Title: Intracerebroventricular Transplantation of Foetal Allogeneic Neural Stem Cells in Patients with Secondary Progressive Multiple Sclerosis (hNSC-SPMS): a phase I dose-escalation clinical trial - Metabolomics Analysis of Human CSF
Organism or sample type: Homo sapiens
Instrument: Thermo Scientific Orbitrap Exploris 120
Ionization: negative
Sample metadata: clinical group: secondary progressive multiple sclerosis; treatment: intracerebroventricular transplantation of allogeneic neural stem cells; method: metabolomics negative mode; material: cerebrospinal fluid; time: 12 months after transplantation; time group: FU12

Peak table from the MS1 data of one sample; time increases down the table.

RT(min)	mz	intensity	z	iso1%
0.05	93.021	6.3e4	-	-
0.06	86.025	9.3e4	-	-
0.08	93.021	7.2e4	-	-
0.11	87.009	1.0e5	-	-
0.15	120.032	1.5e5	-	-
0.16	93.021	8.2e4	-	-
0.18	94.981	1.3e5	-	-
0.18	93.021	8.4e4	-	-
0.19	68.014	1.4e5	-	-
0.21	116.972	1.3e5	-	-
0.23	124.040	6.7e4	-	-
0.25	87.009	1.1e5	-	-
0.26	116.972	1.1e5	-	-
0.26	93.021	9.0e4	-	-
0.29	116.972	1.2e5	-	-
0.30	94.981	1.3e5	-	-
0.31	93.021	9.3e4	-	-
0.35	87.009	1.1e5	-	-
0.35	86.025	1.0e5	-	-
0.38	93.021	9.2e4	-	-
0.38	112.986	7.4e4	-	-
0.42	116.972	1.3e5	-	-
0.44	93.021	9.5e4	-	-
0.49	116.972	1.3e5	-	-
0.51	93.021	9.6e4	-	-
0.51	114.934	8.7e4	-	-
0.52	112.986	8.1e4	-	-
0.55	87.009	2.1e5	-	-
0.55	216.854	1.9e5	-	-
0.55	439.563	8.2e4	-	-
0.55	627.207	6.5e4	-	-
0.55	244.940	5.1e5	-	-
0.55	200.950	2.5e5	-	-
0.55	156.960	1.2e5	-	-
0.55	432.126	8.8e4	-	-
0.56	303.083	4.5e5	1	14
0.56	215.559	1.5e5	-	-
0.56	121.030	8.2e4	-	-
0.56	289.068	1.7e5	-	-
0.56	302.052	1.4e5	-	-
0.56	329.940	1.0e5	-	-
0.56	126.905	1.0e5	-	-
0.56	97.041	9.7e4	-	-
0.56	272.934	6.9e4	-	-
0.56	178.951	6.5e4	-	-
0.56	68.014	1.6e5	-	-
0.56	401.051	6.5e4	-	-
0.57	290.945	9.2e5	-	-
0.57	213.002	3.9e5	1	9
0.57	196.885	3.8e5	-	-
0.57	345.905	2.2e5	-	-
0.57	405.029	1.6e5	-	-
0.57	185.955	1.6e5	-	-
0.57	140.965	1.1e5	-	-
0.57	124.040	6.5e4	-	-
0.57	275.008	6.3e4	-	-
0.57	435.045	5.7e5	1	16
0.57	310.969	3.9e5	1	8
0.57	273.010	3.2e5	-	-
0.57	310.953	3.0e5	-	-
0.57	293.943	2.5e5	-	-
0.57	274.972	1.7e5	-	-
0.57	168.999	1.4e5	-	-
0.57	420.994	1.4e5	-	-
0.57	254.949	1.2e5	-	-
0.57	314.927	1.1e5	-	-
0.57	242.891	1.0e5	-	-
0.57	289.991	9.9e4	-	-
0.57	256.940	8.6e4	-	-
0.57	368.884	8.4e4	-	-
0.57	521.643	8.3e4	-	-
0.57	461.146	6.4e4	-	-
0.58	344.907	1.0e6	1	6
0.58	438.966	6.8e5	-	-
0.58	247.937	4.7e5	-	-
0.58	203.947	4.6e5	-	-
0.58	328.943	3.6e5	1	10
0.58	85.029	3.6e5	-	-
0.58	439.963	2.0e5	-	-
0.58	536.934	1.9e5	1	28
0.58	250.932	1.4e5	-	-
0.58	494.886	1.4e5	-	-
0.58	240.896	1.4e5	-	-
0.58	73.030	1.2e5	-	-
0.58	158.960	1.2e5	-	-
0.58	118.942	1.1e5	-	-
0.58	496.881	1.1e5	-	-
0.58	312.953	9.0e4	-	-
0.58	244.998	8.4e4	-	-
0.58	291.945	7.9e4	-	-
0.58	160.955	7.9e4	-	-
0.58	247.442	6.7e4	-	-
0.58	358.537	6.5e4	-	-
0.58	160.939	6.5e4	-	-
0.58	292.945	5.8e5	1	13
0.58	440.962	2.8e5	-	-
0.58	366.889	2.0e5	-	-
0.58	326.934	1.9e5	-	-
0.58	460.949	1.4e5	-	-
0.58	247.438	1.2e5	-	-
0.58	98.964	1.1e5	-	-
0.58	404.929	9.7e4	-	-
0.58	279.937	9.3e4	-	-
0.58	495.884	9.0e4	-	-
0.58	206.943	8.3e4	-	-
0.58	130.965	7.0e4	-	-
0.58	248.436	6.9e4	-	-
0.58	118.945	6.7e4	-	-
0.58	258.995	6.5e4	-	-
0.58	558.916	6.5e4	-	-
0.59	288.988	1.3e6	-	-
0.59	194.927	1.3e6	-	-
0.59	442.874	2.4e5	-	-
0.59	406.992	2.1e5	-	-
0.59	196.923	1.3e5	-	-
0.59	116.949	1.3e5	-	-
0.59	86.025	1.1e5	-	-
0.59	444.870	9.4e4	-	-
0.59	464.856	7.1e4	-	-
0.59	98.956	4.7e5	-	-
0.59	78.959	1.2e5	-	-
0.59	425.003	1.1e5	-	-
0.59	97.959	9.6e4	-	-
0.59	592.854	8.5e4	-	-
0.59	299.093	8.1e4	-	-
0.59	149.010	7.6e4	-	-
0.59	348.814	7.1e4	-	-
0.59	424.902	7.1e4	-	-
0.60	254.982	4.6e5	-	-
0.60	248.979	2.5e5	-	-
0.60	179.903	2.3e5	-	-
0.60	304.898	1.7e5	-	-
0.60	266.940	1.5e5	-	-
0.60	192.958	1.3e5	-	-
0.60	116.972	1.1e5	-	-
0.60	138.971	1.2e6	-	-
0.60	136.892	1.2e6	-	-
0.60	237.007	5.7e5	-	-
0.60	260.078	5.2e5	-	-
0.60	188.856	5.1e5	-	-
0.60	135.895	4.7e5	-	-
0.60	216.909	3.6e5	-	-
0.60	242.067	2.4e5	-	-
0.60	293.045	2.1e5	-	-
0.60	132.900	1.9e5	-	-
0.60	285.073	1.8e5	-	-
0.60	217.016	1.4e5	-	-
0.60	188.056	1.4e5	-	-
0.60	177.041	1.0e5	-	-
0.60	268.851	9.3e4	-	-
0.60	304.941	8.8e4	-	-
0.60	405.016	8.3e4	-	-
0.60	140.967	6.4e4	-	-
0.60	283.914	7.5e5	-	-
0.60	178.905	7.5e5	-	-
0.60	161.046	6.2e5	-	-
0.60	286.909	6.0e5	-	-
0.60	133.014	3.2e5	-	-
0.60	481.659	3.0e5	-	-
0.60	130.999	2.9e5	-	-
0.60	210.029	2.4e5	-	-
0.60	180.900	2.3e5	-	-
0.60	154.999	2.1e5	-	-
0.60	137.892	2.0e5	-	-
0.60	192.849	1.9e5	-	-
0.60	220.916	1.6e5	-	-
0.60	156.916	1.3e5	-	-
0.60	204.034	9.9e4	-	-
0.60	158.939	8.7e4	-	-
0.60	88.012	7.5e4	-	-
0.60	525.176	6.8e4	-	-
0.61	85.029	7.4e5	-	-
0.61	154.919	4.1e5	-	-
0.61	264.943	4.0e5	-	-
0.61	264.906	3.2e5	-	-
0.61	132.937	3.0e5	-	-
0.61	206.860	3.0e5	-	-
0.61	208.857	2.2e5	-	-
0.61	259.022	2.0e5	-	-
0.61	93.021	1.9e5	-	-
0.61	170.884	1.2e5	-	-
0.61	154.906	1.2e5	-	-
0.61	182.898	1.1e5	-	-
0.61	302.100	1.1e5	-	-
0.61	265.903	1.0e5	-	-
0.61	294.993	9.7e4	-	-
0.61	201.071	8.7e4	-	-
0.61	261.073	8.5e4	-	-
0.61	174.041	2.8e5	-	-
0.61	128.035	2.6e5	-	-
0.61	98.967	1.8e5	-	-
0.61	266.902	1.6e5	-	-
0.61	292.712	1.4e5	-	-
0.61	344.075	9.3e4	-	-
0.61	72.993	8.8e4	-	-
0.61	296.705	8.3e4	-	-
0.61	393.278	7.7e4	-	-
0.61	264.952	7.1e4	-	-
0.62	241.012	2.7e5	-	-
0.62	558.167	2.7e5	1	33
0.62	195.811	2.7e5	-	-
0.62	285.911	2.6e5	-	-
0.62	189.004	2.1e5	-	-
0.62	839.004	1.9e5	-	-
0.62	197.022	1.9e5	-	-
0.62	423.074	1.5e5	-	-
0.62	768.666	1.2e5	-	-
0.62	355.088	1.2e5	-	-
0.62	425.071	9.7e4	-	-
0.62	142.999	9.6e4	-	-
0.62	260.089	9.2e4	-	-
0.62	294.709	8.6e4	-	-
0.62	274.104	1.3e6	1	13
0.62	174.012	4.3e5	-	-
0.62	202.072	4.1e5	-	-
0.62	80.975	3.0e5	-	-
0.62	167.045	2.5e5	-	-
0.62	209.030	2.5e5	-	-
0.62	120.032	2.4e5	-	-
0.62	145.014	2.1e5	-	-
0.62	248.023	2.0e5	-	-
0.62	599.194	1.9e5	-	-
0.62	146.046	1.9e5	-	-
0.62	199.805	1.7e5	-	-
0.62	231.099	1.6e5	-	-
0.62	99.009	1.6e5	-	-
0.62	285.916	1.3e5	-	-
0.62	160.038	1.2e5	-	-
0.62	153.869	1.0e5	-	-
0.62	501.087	8.4e4	-	-
0.63	147.030	8.9e5	-	-
0.63	497.093	7.2e5	1	40
0.63	571.112	6.0e5	1	39
0.63	226.996	3.3e5	-	-
0.63	87.973	2.6e5	-	-
0.63	228.994	1.5e5	-	-
0.63	783.671	1.4e5	-	-
0.63	396.115	1.3e5	-	-
0.63	872.676	1.3e5	-	-
0.63	245.114	1.1e5	-	-
0.63	719.149	9.7e4	-	-
0.63	543.159	9.1e4	-	-
0.63	267.072	4.9e5	-	-
0.63	205.035	4.7e5	-	-
0.63	148.864	3.6e5	-	-
0.63	645.130	2.7e5	-	-
0.63	836.009	2.6e5	-	-
0.63	88.988	2.4e5	-	-
0.63	333.059	2.1e5	-	-
0.63	695.333	1.8e5	-	-
0.63	839.337	1.8e5	-	-
0.63	225.062	1.4e5	-	-
0.63	82.972	1.4e5	-	-
0.63	230.067	1.3e5	-	-
0.63	307.115	1.3e5	-	-
0.63	872.010	1.3e5	-	-
0.63	130.023	1.1e5	-	-
0.63	303.980	1.1e5	-	-
0.63	353.060	9.9e4	-	-
0.63	575.106	9.9e4	-	-
0.63	632.205	9.8e4	-	-
0.63	648.128	8.2e4	-	-
0.63	181.900	7.7e4	-	-
0.64	171.006	8.9e5	-	-
0.64	193.035	3.0e5	-	-
0.64	170.829	2.9e5	-	-
0.64	837.341	2.4e5	-	-
0.64	180.902	1.6e5	-	-
0.64	482.161	1.3e5	-	-
0.64	288.778	1.2e5	-	-
0.64	337.078	1.0e5	-	-
0.64	191.056	7.6e5	-	-
0.64	140.976	4.6e5	-	-
0.64	70.946	3.7e5	-	-
0.64	197.808	3.4e5	-	-
0.64	195.976	3.4e5	-	-
0.64	785.002	2.7e5	-	-
0.64	254.078	2.2e5	-	-
0.64	193.979	2.1e5	-	-
0.64	117.019	2.1e5	-	-
0.64	802.004	2.0e5	-	-
0.64	296.038	1.9e5	-	-
0.64	132.030	1.9e5	-	-
0.64	259.013	1.9e5	-	-
0.64	171.041	1.6e5	-	-
0.64	170.833	1.6e5	-	-
0.64	169.832	1.5e5	-	-
0.64	197.973	1.5e5	-	-
0.64	236.068	1.4e5	-	-
0.64	290.088	1.3e5	-	-
0.64	367.243	9.3e4	-	-
0.64	66.010	9.1e4	-	-
0.64	103.004	7.0e4	-	-
0.65	142.973	5.0e5	-	-
0.65	248.966	4.4e5	-	-
0.65	72.943	2.6e5	-	-
0.65	160.842	1.8e5	-	-
0.65	89.970	1.4e5	-	-
0.65	646.131	1.4e5	-	-
0.65	123.949	1.1e5	-	-
0.65	125.946	9.8e4	-	-
0.65	148.864	1.3e6	-	-
0.65	154.934	1.1e6	-	-
0.65	202.828	7.6e5	-	-
0.65	182.947	7.3e5	-	-
0.66	390.709	1.2e6	-	-
0.66	332.751	1.0e6	-	-
0.66	156.878	5.9e5	-	-
0.66	450.665	5.7e5	-	-
0.66	647.128	2.0e5	-	-
0.66	192.988	4.1e5	-	-
0.66	110.899	2.3e5	-	-
0.67	204.942	1.4e6	-	-
0.67	260.979	8.2e5	-	-
0.67	124.991	5.6e5	-	-
0.67	262.976	3.7e5	-	-
0.67	205.017	1.0e6	-	-
0.67	184.960	7.8e5	-	-
0.67	128.035	7.7e5	-	-
0.68	594.975	1.2e6	-	-
0.68	402.974	1.1e6	-	-
0.68	213.017	1.1e6	-	-
0.68	320.971	9.5e5	-	-
0.68	200.054	9.0e5	-	-
0.68	219.045	7.9e5	-	-
0.68	485.024	5.3e5	-	-
0.68	267.073	5.0e5	-	-
0.68	186.038	3.8e5	-	-
0.68	282.057	2.4e5	-	-
0.68	177.040	1.2e6	-	-
0.68	309.068	1.2e6	-	-
0.68	391.071	1.1e6	-	-
0.68	276.992	1.1e6	-	-
0.68	440.998	9.3e5	-	-
0.68	213.049	9.2e5	-	-
0.68	118.051	8.7e5	-	-
0.68	159.030	6.7e5	-	-
0.68	523.001	6.6e5	-	-
0.68	797.042	6.3e5	-	-
0.68	567.006	5.7e5	-	-
0.68	83.025	5.3e5	-	-
0.68	298.114	5.2e5	-	-
0.68	903.006	4.6e5	-	-
0.68	821.003	4.5e5	-	-
0.68	605.004	4.3e5	-	-
0.68	806.987	4.2e5	-	-
0.68	388.985	3.2e5	-	-
0.68	130.051	3.1e5	-	-
0.68	649.030	3.0e5	-	-
0.68	649.010	2.6e5	-	-
0.68	98.025	2.6e5	-	-
0.68	541.062	2.4e5	-	-
0.69	325.125	1.2e6	-	-
0.69	739.000	1.1e6	-	-
0.69	130.062	1.0e6	-	-
0.69	724.984	5.6e5	-	-
0.69	235.020	5.2e5	-	-
0.69	376.071	4.9e5	-	-
0.69	343.062	4.4e5	-	-
0.69	294.069	4.2e5	-	-
0.69	211.082	3.7e5	-	-
0.69	95.014	3.7e5	-	-
0.69	710.969	1.7e5	-	-
0.69	121.051	1.1e6	-	-
0.69	154.062	9.6e5	-	-
0.69	331.050	4.6e5	-	-
0.69	249.047	3.5e5	-	-
0.69	413.053	3.1e5	-	-
0.69	317.023	3.0e5	-	-
0.69	495.056	2.7e5	-	-
0.69	480.991	2.6e5	-	-
0.69	197.067	2.3e5	-	-
0.69	245.002	2.1e5	-	-
0.69	236.065	1.9e5	-	-
0.69	299.099	1.6e5	-	-
0.69	635.015	1.7e5	-	-
0.70	297.119	1.3e6	-	-
0.70	191.020	1.2e6	-	-
0.70	245.064	6.0e5	-	-
0.70	183.027	3.3e5	-	-
0.70	226.996	1.4e6	-	-
0.70	165.077	1.3e6	-	-
0.70	255.012	1.2e6	-	-
0.70	145.014	1.1e6	-	-
0.70	197.043	1.1e6	-	-
0.70	337.015	9.6e5	-	-
0.70	280.078	9.0e5	-	-
0.70	296.135	8.0e5	-	-
0.70	362.081	7.7e5	-	-
0.70	184.059	7.5e5	-	-
0.70	353.073	7.4e5	-	-
0.70	83.014	6.3e5	-	-
0.70	73.030	5.8e5	-	-
0.70	157.087	5.4e5	-	-
0.70	130.944	2.9e5	-	-
0.70	754.994	2.2e5	-	-
0.70	171.103	2.0e5	-	-
0.70	221.067	2.0e5	-	-
0.71	495.006	1.1e6	-	-
0.71	600.971	7.6e5	-	-
